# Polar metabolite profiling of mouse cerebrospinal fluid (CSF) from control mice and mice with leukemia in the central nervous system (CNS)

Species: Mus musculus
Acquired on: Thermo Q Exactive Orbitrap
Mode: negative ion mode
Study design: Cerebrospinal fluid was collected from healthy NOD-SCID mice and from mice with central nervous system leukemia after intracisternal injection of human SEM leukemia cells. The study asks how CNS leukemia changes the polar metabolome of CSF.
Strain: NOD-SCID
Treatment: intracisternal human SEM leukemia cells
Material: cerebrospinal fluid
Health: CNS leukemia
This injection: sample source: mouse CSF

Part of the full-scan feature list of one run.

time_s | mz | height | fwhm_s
709 | 244.015 | 5.8e5 | 13
709 | 173.026 | 5.6e5 | 11
709 | 215.056 | 5.2e5 | 16
709 | 114.020 | 4.7e5 | 74
711 | 304.000 | 3.1e6 | 16
711 | 418.960 | 2.5e6 | 10
711 | 245.011 | 2.4e6 | 13
711 | 340.982 | 2.2e6 | 10
711 | 277.001 | 1.9e6 | 8
711 | 235.027 | 1.6e6 | 12
711 | 166.975 | 1.1e6 | 14
711 | 161.026 | 8.8e5 | 14
711 | 158.010 | 8.1e5 | 16
711 | 165.049 | 7.4e5 | 8
711 | 178.983 | 6.7e5 | 13
711 | 320.994 | 5.2e5 | 6
712 | 322.972 | 5.5e6 | 13
712 | 410.991 | 9.5e5 | 8
713 | 132.995 | 4.3e6 | 14
713 | 128.968 | 3.7e6 | 14
713 | 88.991 | 2.5e6 | 11
713 | 200.953 | 1.9e6 | 13
713 | 154.947 | 1.3e6 | 13
713 | 306.000 | 1.2e6 | 14
713 | 131.999 | 1.1e6 | 13
713 | 307.030 | 8.1e5 | 11
713 | 392.978 | 7.2e5 | 5
713 | 144.946 | 5.9e5 | 16
713 | 306.926 | 5.2e5 | 6
713 | 114.984 | 4.9e5 | 11
713 | 324.058 | 4.9e5 | 14
713 | 233.030 | 4.8e5 | 14
714 | 299.917 | 4.2e6 | 12
714 | 290.948 | 4.1e6 | 9
714 | 300.914 | 2.5e6 | 13
714 | 361.023 | 9.9e5 | 13
714 | 296.026 | 8.9e5 | 16
714 | 305.063 | 5.5e5 | 13
714 | 204.980 | 4.2e6 | 13
714 | 221.939 | 3.9e6 | 13
714 | 222.936 | 3.3e6 | 14
714 | 90.992 | 3.3e6 | 16
714 | 278.016 | 2.5e6 | 16
714 | 226.932 | 2.1e6 | 11
714 | 222.944 | 1.8e6 | 14
714 | 203.983 | 1.1e6 | 11
714 | 149.954 | 1.1e6 | 16
714 | 205.036 | 9.2e5 | 16
714 | 135.025 | 7.8e5 | 22
714 | 150.952 | 7.5e5 | 14
714 | 323.007 | 7.4e5 | 16
714 | 276.005 | 5.7e5 | 8
714 | 166.965 | 4.8e5 | 6
715 | 416.947 | 3.0e6 | 3
715 | 452.989 | 2.4e6 | 5
715 | 338.967 | 1.4e6 | 17
715 | 262.025 | 1.4e6 | 13
715 | 333.019 | 5.8e5 | 4
715 | 321.027 | 4.8e5 | 4
716 | 426.938 | 5.3e6 | 3
716 | 275.013 | 4.1e6 | 3
716 | 169.992 | 3.7e6 | 8
716 | 259.985 | 3.6e6 | 3
716 | 200.965 | 2.8e6 | 8
716 | 110.970 | 2.6e6 | 8
716 | 232.015 | 2.4e6 | 6
716 | 175.025 | 2.2e6 | 14
716 | 152.989 | 1.9e6 | 51
716 | 350.976 | 1.7e6 | 3
716 | 510.957 | 1.5e6 | 5
716 | 276.988 | 1.3e6 | 4
716 | 289.001 | 1.3e6 | 12
716 | 321.009 | 1.1e6 | 3
716 | 110.991 | 1.0e6 | 10
716 | 260.993 | 9.9e5 | 3
716 | 269.039 | 7.9e5 | 4
716 | 197.977 | 6.9e5 | 10
716 | 266.982 | 6.9e5 | 4
716 | 157.014 | 5.9e5 | 16
716 | 260.010 | 5.1e5 | 8
716 | 201.052 | 4.7e5 | 10
717 | 221.943 | 3.3e6 | 14
717 | 261.006 | 2.2e6 | 10
717 | 210.972 | 1.7e6 | 13
717 | 203.001 | 9.8e5 | 13
717 | 89.011 | 9.6e5 | 10
717 | 353.054 | 7.7e5 | 8
717 | 617.155 | 5.8e5 | 13
717 | 182.046 | 4.7e5 | 13
719 | 96.960 | 3.1e6 | 5
719 | 335.063 | 2.8e6 | 17
719 | 376.895 | 1.4e6 | 12
719 | 304.012 | 1.3e6 | 16
719 | 242.031 | 1.2e6 | 15
719 | 285.025 | 8.6e5 | 14
719 | 269.015 | 7.8e5 | 18
719 | 202.942 | 5.0e5 | 16
719 | 288.950 | 5.0e5 | 8
719 | 425.094 | 4.5e5 | 13
720 | 246.062 | 6.0e5 | 12
721 | 122.991 | 7.0e5 | 56
721 | 403.033 | 5.1e5 | 15
721 | 154.996 | 4.9e5 | 47
722 | 204.999 | 1.6e6 | 14
722 | 286.002 | 9.5e5 | 16
722 | 153.990 | 5.8e5 | 18
722 | 231.051 | 4.6e5 | 15
722 | 443.014 | 4.6e5 | 6
724 | 219.015 | 1.1e6 | 16
724 | 154.003 | 6.2e5 | 8
724 | 243.051 | 5.8e5 | 26
724 | 139.974 | 5.6e5 | 11
724 | 272.919 | 4.5e5 | 6
724 | 183.030 | 4.4e5 | 61
725 | 276.036 | 5.6e6 | 14
725 | 140.967 | 1.1e6 | 13
725 | 306.998 | 9.3e5 | 13
727 | 195.927 | 4.9e5 | 11
729 | 98.956 | 2.8e6 | 13
729 | 216.910 | 2.1e6 | 14
729 | 197.977 | 9.7e5 | 26
730 | 407.028 | 4.0e6 | 11
730 | 304.983 | 3.8e6 | 15
730 | 196.924 | 2.3e6 | 11
730 | 492.933 | 1.4e6 | 8
730 | 118.942 | 1.3e6 | 13
730 | 288.987 | 1.2e6 | 10
730 | 406.032 | 9.4e5 | 11
730 | 191.010 | 7.7e5 | 6
730 | 362.042 | 6.8e5 | 39
730 | 314.865 | 6.5e5 | 9
730 | 393.013 | 5.4e5 | 8
732 | 363.038 | 2.7e6 | 37
732 | 409.044 | 2.0e6 | 13
732 | 212.989 | 1.7e6 | 11
732 | 186.005 | 1.4e6 | 18
732 | 391.033 | 1.3e6 | 11
732 | 271.010 | 1.2e6 | 15
732 | 285.988 | 1.0e6 | 13
732 | 254.982 | 9.6e5 | 16
732 | 388.034 | 8.8e5 | 11
732 | 320.063 | 7.6e5 | 17
732 | 174.041 | 7.4e5 | 18
732 | 286.920 | 7.2e5 | 56
732 | 231.000 | 7.1e5 | 10
732 | 203.020 | 6.9e5 | 27
732 | 390.037 | 5.6e5 | 8
732 | 270.992 | 5.4e5 | 14
734 | 221.030 | 3.4e6 | 12
734 | 85.030 | 3.1e6 | 19
734 | 294.994 | 1.8e6 | 22
734 | 318.047 | 1.3e6 | 28
734 | 142.015 | 1.0e6 | 24
734 | 197.977 | 9.9e5 | 23
734 | 135.025 | 5.9e5 | 8
734 | 408.048 | 5.3e5 | 13
734 | 293.997 | 5.2e5 | 15
734 | 177.031 | 4.6e5 | 66
734 | 270.026 | 4.4e5 | 11
735 | 422.039 | 1.1e6 | 14
735 | 380.084 | 8.4e5 | 13
735 | 198.986 | 7.6e5 | 60
735 | 438.034 | 6.9e5 | 8
735 | 191.027 | 5.9e5 | 13
737 | 231.015 | 3.0e6 | 13
737 | 98.967 | 2.0e6 | 193
737 | 362.994 | 1.5e6 | 3
737 | 379.033 | 1.2e6 | 18
737 | 367.053 | 5.4e5 | 26
737 | 257.982 | 4.9e5 | 5
738 | 153.990 | 7.5e5 | 34
740 | 244.046 | 1.5e6 | 10
740 | 449.058 | 1.5e6 | 15
740 | 366.069 | 7.8e5 | 12
740 | 404.028 | 5.9e5 | 26
740 | 335.027 | 5.7e5 | 21
742 | 205.036 | 1.0e6 | 16
743 | 310.989 | 1.7e6 | 12
743 | 208.018 | 6.9e5 | 16
743 | 431.048 | 5.3e5 | 16
743 | 388.967 | 4.9e5 | 11
745 | 249.045 | 2.1e6 | 13
745 | 270.011 | 9.8e5 | 12
745 | 90.971 | 5.7e5 | 16
745 | 119.035 | 4.8e5 | 47
745 | 309.993 | 4.5e5 | 12
746 | 249.025 | 2.3e6 | 12
746 | 215.020 | 1.9e6 | 23
746 | 154.003 | 7.0e5 | 18
746 | 313.020 | 6.0e5 | 22
746 | 320.035 | 5.8e5 | 15
746 | 315.036 | 5.6e5 | 42
746 | 210.973 | 4.7e5 | 21
748 | 362.074 | 3.5e6 | 11
748 | 313.004 | 2.4e6 | 27
748 | 453.089 | 1.1e6 | 15
748 | 237.025 | 1.1e6 | 11
748 | 289.029 | 7.9e5 | 346
748 | 321.047 | 6.8e5 | 25
748 | 197.995 | 6.5e5 | 63
